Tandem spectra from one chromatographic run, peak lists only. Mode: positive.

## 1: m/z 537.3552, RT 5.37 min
535.630 100
477.239 96
279.125 93
490.177 91
265.196 84
236.120 82
331.170 81
333.171 78
466.848 78
516.010 78

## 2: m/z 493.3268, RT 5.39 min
491.268 100
365.142 39
333.127 39
335.160 38
442.189 38
491.319 35
293.920 34
465.255 33
350.882 32
241.090 31

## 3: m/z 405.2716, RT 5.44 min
403.245 100
403.135 62
169.126 23
201.115 20
263.727 19
315.727 18
386.204 18
363.924 17
163.036 17
293.135 17

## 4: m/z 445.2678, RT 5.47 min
443.234 100
186.083 90
149.059 84
331.408 84
272.117 83
346.364 79
236.995 76
266.159 75
275.135 69
431.273 69

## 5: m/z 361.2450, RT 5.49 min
147.083 100
158.966 86
149.062 62
131.083 61
359.230 61
163.115 60
161.101 57
304.236 57
252.262 55
215.110 53

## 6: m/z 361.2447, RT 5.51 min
158.963 100
217.158 91
345.244 77
316.198 76
251.142 75
359.260 75
350.211 67
279.157 64
284.969 64
145.106 62

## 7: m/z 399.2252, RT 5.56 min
167.065 100
396.280 98
357.151 83
395.276 64
396.333 53
397.244 49
267.125 43
151.076 41
144.087 40
86.959 40

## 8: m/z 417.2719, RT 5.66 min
415.245 100
261.148 99
350.893 87
401.272 73
319.176 66
267.082 65
415.282 63
149.028 62
207.092 62
223.110 62

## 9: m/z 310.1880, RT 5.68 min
210.091 100
173.099 83
231.014 83
127.110 79
189.016 79
167.106 77
200.081 77
293.211 77
268.241 76
229.052 74

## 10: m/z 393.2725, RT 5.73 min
293.175 100
391.206 74
391.246 62
297.200 57
223.131 42
375.216 40
390.239 40
295.170 39
331.193 39
249.102 38

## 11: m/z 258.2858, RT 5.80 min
256.266 100
256.299 90
243.136 81
217.076 60
100.109 57
249.140 56
145.027 55
135.118 49
202.106 49
181.023 47

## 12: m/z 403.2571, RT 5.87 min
401.228 100
373.202 25
355.184 25
233.105 23
386.258 22
93.071 21
193.092 21
99.046 20
401.185 19
308.100 19

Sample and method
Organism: Cyanobacteria
Instrument: maXis
Preparation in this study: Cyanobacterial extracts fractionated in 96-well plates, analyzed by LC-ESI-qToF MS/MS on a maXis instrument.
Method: LC-ESI-qToF MS/MS, maXis
Data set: Cyanobacteria
Repository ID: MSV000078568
